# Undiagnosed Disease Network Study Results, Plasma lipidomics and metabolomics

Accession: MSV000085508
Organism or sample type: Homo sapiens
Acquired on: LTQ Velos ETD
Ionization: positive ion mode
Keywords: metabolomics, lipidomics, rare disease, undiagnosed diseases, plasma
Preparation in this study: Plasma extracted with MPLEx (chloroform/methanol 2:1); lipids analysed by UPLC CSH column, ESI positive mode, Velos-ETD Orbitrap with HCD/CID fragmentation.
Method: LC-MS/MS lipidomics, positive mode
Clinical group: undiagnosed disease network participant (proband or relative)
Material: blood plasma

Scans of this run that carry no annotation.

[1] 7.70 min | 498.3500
  104.107 (43)
  105.110 (14)
  167.980 (1)
  184.073 (100)
  185.077 (40)
  186.078 (32)
  315.281 (2)
  437.205 (7)
  480.335 (12)
  498.346 (34)

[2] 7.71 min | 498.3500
  104.128 (6)
  105.004 (2)
  184.024 (17)
  185.014 (7)
  186.012 (6)
  437.211 (2)
  478.270 (5)
  479.337 (12)
  480.271 (100)

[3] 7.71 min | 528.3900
  99.935 (2)
  104.107 (48)
  107.935 (2)
  168.925 (2)
  184.073 (100)
  258.108 (2)
  510.386 (11)

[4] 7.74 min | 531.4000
  104.107 (43)
  105.110 (15)
  106.110 (1)
  125.000 (2)
  184.074 (100)
  185.077 (37)
  186.078 (26)
  348.341 (2)
  513.396 (14)
  531.406 (33)

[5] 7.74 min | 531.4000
  184.007 (20)
  185.005 (9)
  186.012 (6)
  511.363 (4)
  512.357 (21)
  513.333 (100)

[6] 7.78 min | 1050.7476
  104.107 (59)
  125.000 (3)
  184.073 (100)
  258.110 (3)
  339.289 (1)
  346.334 (1)
  504.345 (10)
  511.389 (10)
  522.356 (59)
  529.400 (59)

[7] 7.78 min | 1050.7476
  504.232 (16)
  511.339 (17)
  522.282 (100)
  528.418 (3)
  529.321 (98)
  536.271 (6)
  543.393 (6)
  625.401 (23)
  632.449 (21)
  991.602 (2)

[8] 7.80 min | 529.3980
  104.107 (40)
  105.110 (8)
  125.000 (1)
  184.073 (100)
  185.077 (24)
  258.111 (2)
  347.337 (3)
  512.393 (10)

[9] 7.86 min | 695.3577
  184.029 (100)
  463.266 (12)
  543.100 (9)
  547.497 (9)
  596.783 (13)
  610.205 (9)
  636.421 (10)
  656.489 (13)
  660.278 (10)
  678.490 (11)

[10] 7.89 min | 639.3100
  337.024 (2)
  338.028 (3)
  393.086 (4)
  394.090 (8)
  395.091 (7)
  526.184 (12)
  527.186 (27)
  582.246 (23)
  583.249 (100)
  639.312 (17)

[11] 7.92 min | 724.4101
  537.220 (41)
  603.583 (46)
  637.481 (66)
  638.375 (100)
  647.560 (41)
  659.478 (41)
  665.385 (43)
  671.542 (55)
  706.362 (60)
  707.239 (80)

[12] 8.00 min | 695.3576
  184.196 (58)
  253.925 (20)
  343.258 (23)
  397.464 (20)
  592.924 (22)
  621.448 (18)
  634.396 (23)
  663.545 (60)
  677.463 (100)
  695.349 (66)

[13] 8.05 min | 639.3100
  338.027 (3)
  359.217 (4)
  393.087 (5)
  394.090 (8)
  395.092 (7)
  526.184 (13)
  527.187 (28)
  582.246 (22)
  583.249 (100)
  639.313 (17)

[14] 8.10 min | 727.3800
  184.074 (3)
  316.111 (2)
  369.183 (12)
  557.204 (4)
  588.123 (2)
  588.362 (2)
  613.269 (36)
  669.332 (100)
  670.333 (4)
  727.389 (29)

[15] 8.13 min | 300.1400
  99.023 (35)
  125.102 (19)
  240.078 (36)
  243.149 (15)
  254.200 (27)
  265.285 (15)
  271.325 (13)
  272.340 (28)
  282.259 (80)
  283.075 (100)

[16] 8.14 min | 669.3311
  181.026 (16)
  245.094 (7)
  283.110 (10)
  313.120 (26)
  369.183 (96)
  383.199 (4)
  501.145 (4)
  557.208 (52)
  613.270 (100)
  669.333 (51)

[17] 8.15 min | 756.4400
  184.073 (7)
  341.929 (4)
  369.184 (11)
  373.829 (5)
  509.554 (4)
  557.206 (8)
  613.269 (50)
  666.903 (5)
  669.332 (100)
  756.436 (17)

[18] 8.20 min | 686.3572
  184.074 (97)
  207.775 (28)
  230.095 (32)
  255.230 (29)
  283.165 (29)
  313.677 (28)
  386.208 (100)
  386.849 (29)
  401.212 (57)
  431.687 (27)

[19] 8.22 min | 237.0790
  103.997 (68)
  123.098 (10)
  137.056 (7)
  149.078 (6)
  177.127 (12)
  179.091 (8)
  191.178 (7)
  201.157 (8)
  218.058 (7)
  219.210 (100)

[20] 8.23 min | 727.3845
  111.090 (8)
  126.037 (8)
  138.875 (9)
  352.020 (7)
  369.182 (40)
  464.510 (8)
  557.207 (12)
  613.271 (70)
  667.896 (7)
  669.331 (100)

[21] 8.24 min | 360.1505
  158.862 (11)
  217.754 (11)
  237.029 (11)
  240.190 (13)
  272.081 (14)
  283.126 (61)
  302.336 (11)
  311.201 (20)
  342.674 (15)
  343.290 (100)

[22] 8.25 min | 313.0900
  208.033 (22)
  209.029 (30)
  223.028 (24)
  224.028 (26)
  225.043 (67)
  226.044 (75)
  227.040 (100)
  241.038 (40)
  242.039 (45)
  243.035 (60)

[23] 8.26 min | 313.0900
  73.100 (17)
  207.024 (32)
  208.089 (36)
  209.069 (74)
  223.123 (33)
  224.019 (46)
  225.038 (100)
  227.080 (20)
  242.156 (20)
  243.051 (37)

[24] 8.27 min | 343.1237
  114.055 (34)
  223.026 (55)
  241.038 (100)
  262.887 (60)
  269.047 (41)
  282.242 (67)
  287.060 (59)
  288.113 (35)
  320.854 (44)

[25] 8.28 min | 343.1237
  223.023 (28)
  239.199 (23)
  240.142 (42)
  282.140 (86)
  285.025 (31)
  301.127 (100)
  301.965 (36)
  306.787 (27)
  311.183 (32)
  325.082 (77)

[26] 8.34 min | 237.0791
  85.017 (5)
  104.008 (38)
  159.105 (12)
  163.098 (5)
  172.000 (4)
  179.091 (16)
  196.935 (5)
  201.793 (4)
  205.180 (11)
  219.241 (100)

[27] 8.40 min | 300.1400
  135.135 (8)
  188.242 (4)
  199.775 (5)
  212.167 (5)
  224.018 (5)
  239.945 (11)
  241.190 (14)
  264.313 (17)
  282.194 (100)
  283.048 (33)

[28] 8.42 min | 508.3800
  104.044 (100)
  184.043 (14)
  283.119 (4)
  431.253 (9)
  447.472 (3)
  448.365 (4)
  449.259 (9)
  489.496 (6)
  490.347 (23)
  491.299 (8)

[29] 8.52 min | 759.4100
  184.074 (11)
  241.063 (6)
  245.094 (8)
  301.155 (3)
  371.197 (5)
  401.209 (100)
  458.038 (1)
  645.300 (2)
  691.330 (1)
  701.359 (46)

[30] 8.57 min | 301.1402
  106.065 (1)
  240.233 (3)
  245.080 (1)
  301.143 (100)

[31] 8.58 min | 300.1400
  97.061 (9)
  152.079 (8)
  226.169 (7)
  253.070 (22)
  264.278 (7)
  265.161 (20)
  280.348 (8)
  282.353 (39)
  283.109 (100)
  285.207 (12)

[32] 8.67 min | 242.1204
  97.098 (13)
  111.131 (11)
  159.155 (11)
  177.895 (11)
  182.185 (71)
  183.052 (22)
  184.034 (11)
  223.193 (15)
  224.226 (100)
  225.181 (37)

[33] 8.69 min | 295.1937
  149.091 (8)
  219.159 (6)
  235.044 (16)
  237.120 (7)
  245.261 (5)
  259.230 (14)
  263.213 (19)
  276.251 (6)
  277.207 (100)
  278.113 (7)

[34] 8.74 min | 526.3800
  124.948 (2)
  183.967 (81)
  184.946 (37)
  185.958 (22)
  327.084 (2)
  490.384 (2)
  506.250 (4)
  507.323 (16)
  508.280 (100)
  509.302 (7)

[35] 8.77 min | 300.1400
  137.022 (6)
  141.017 (4)
  154.186 (4)
  226.130 (9)
  239.114 (3)
  240.077 (20)
  260.091 (4)
  265.283 (9)
  282.136 (68)
  283.225 (100)

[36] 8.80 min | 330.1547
  145.073 (9)
  185.998 (46)
  207.081 (100)
  258.064 (12)
  268.312 (45)
  269.291 (14)
  272.105 (10)
  295.181 (10)
  312.167 (31)
  313.177 (51)

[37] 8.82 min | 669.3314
  181.026 (18)
  245.094 (8)
  283.110 (12)
  313.120 (30)
  369.183 (100)
  383.199 (4)
  501.145 (4)
  557.207 (52)
  613.269 (97)
  669.332 (45)

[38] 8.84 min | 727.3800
  327.109 (44)
  371.221 (21)
  377.025 (20)
  629.597 (22)
  642.417 (22)
  667.425 (35)
  669.351 (100)
  708.312 (28)
  709.464 (58)
  727.371 (67)

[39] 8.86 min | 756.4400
  613.303 (24)
  658.400 (7)
  662.430 (9)
  669.274 (100)
  671.304 (14)
  696.324 (11)
  697.613 (10)
  698.532 (11)
  712.415 (9)
  738.615 (15)

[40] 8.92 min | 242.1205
  123.061 (11)
  127.028 (13)
  182.101 (87)
  196.038 (11)
  200.093 (11)
  200.990 (16)
  206.216 (16)
  223.124 (20)
  224.181 (100)
  225.168 (25)

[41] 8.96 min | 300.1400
  167.881 (8)
  200.103 (7)
  214.998 (8)
  223.026 (16)
  224.153 (7)
  256.121 (9)
  257.253 (16)
  258.130 (12)
  272.281 (30)
  282.168 (100)

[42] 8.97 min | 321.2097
  123.127 (10)
  195.124 (10)
  223.144 (10)
  233.014 (12)
  261.205 (24)
  263.289 (11)
  275.166 (11)
  279.096 (10)
  285.328 (10)
  303.248 (100)

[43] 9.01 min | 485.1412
  254.996 (2)
  315.032 (5)
  327.228 (2)
  329.048 (3)
  333.043 (4)
  375.069 (24)
  393.080 (2)
  407.095 (100)
  453.116 (4)
  485.142 (55)

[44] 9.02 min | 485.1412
  327.143 (4)
  343.217 (3)
  403.222 (3)
  407.012 (100)
  408.027 (18)
  426.188 (3)
  427.173 (3)
  453.086 (2)
  466.210 (2)
  467.278 (17)

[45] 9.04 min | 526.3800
  184.023 (35)
  184.998 (11)
  186.022 (3)
  507.379 (100)
  508.219 (41)

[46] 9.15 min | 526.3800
  183.988 (19)
  184.982 (7)
  185.965 (5)
  506.358 (3)
  507.297 (13)
  508.263 (100)
  509.116 (1)

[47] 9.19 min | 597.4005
  163.112 (2)
  219.174 (100)

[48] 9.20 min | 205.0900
  104.071 (4)
  105.073 (6)
  159.119 (3)
  205.086 (100)

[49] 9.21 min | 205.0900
  104.145 (8)
  105.050 (11)
  149.012 (100)
  149.811 (6)
  159.177 (6)
  162.142 (4)
  162.921 (6)
  163.968 (3)
  175.207 (4)
  187.235 (7)

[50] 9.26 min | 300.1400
  164.941 (12)
  168.169 (10)
  212.170 (10)
  240.207 (14)
  265.236 (10)
  269.227 (11)
  272.224 (15)
  282.272 (100)
  283.184 (88)
  300.143 (36)

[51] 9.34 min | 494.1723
  199.108 (12)
  247.211 (13)
  309.208 (18)
  435.317 (23)
  445.193 (18)
  459.343 (11)
  475.451 (18)
  476.295 (100)
  477.221 (29)
  485.122 (30)

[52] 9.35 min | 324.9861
  137.041 (19)
  179.127 (12)
  183.174 (14)
  210.976 (14)
  265.199 (24)
  267.114 (35)
  279.231 (13)
  289.142 (19)
  306.265 (77)
  307.183 (100)

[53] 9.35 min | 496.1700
  104.107 (50)
  153.118 (4)
  184.073 (100)
  237.190 (4)
  283.180 (6)
  296.847 (5)
  321.022 (4)
  341.306 (6)
  403.813 (4)
  478.331 (13)

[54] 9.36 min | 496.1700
  104.118 (6)
  184.113 (20)
  283.227 (4)
  341.354 (8)
  433.295 (2)
  437.292 (3)
  447.107 (2)
  451.153 (2)
  478.273 (100)
  479.394 (25)

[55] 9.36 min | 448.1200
  149.045 (32)
  150.044 (13)
  151.042 (15)
  327.984 (10)
  342.018 (22)
  343.015 (48)
  344.016 (100)
  360.029 (20)
  361.026 (37)
  362.027 (79)

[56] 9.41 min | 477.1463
  403.269 (5)
  417.468 (7)
  419.321 (6)
  423.333 (12)
  431.318 (9)
  441.449 (27)
  445.242 (6)
  458.376 (19)
  459.345 (100)
  460.277 (12)

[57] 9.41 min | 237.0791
  103.985 (40)
  105.047 (6)
  109.110 (6)
  152.982 (7)
  172.175 (5)
  176.994 (9)
  191.042 (11)
  195.015 (9)
  205.026 (16)
  218.996 (100)

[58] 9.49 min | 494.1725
  281.174 (10)
  325.237 (13)
  403.236 (14)
  434.345 (19)
  459.066 (15)
  475.353 (44)
  476.409 (100)
  477.415 (88)
  482.713 (28)
  485.934 (16)

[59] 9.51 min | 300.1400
  168.017 (23)
  177.075 (20)
  194.999 (26)
  197.096 (30)
  199.869 (22)
  212.234 (20)
  239.964 (27)
  265.105 (17)
  268.295 (28)
  283.282 (100)

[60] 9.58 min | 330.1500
  145.094 (6)
  186.087 (38)
  207.023 (100)
  258.010 (7)
  268.167 (29)
  269.283 (8)
  295.133 (7)
  311.231 (7)
  312.170 (11)
  313.099 (23)
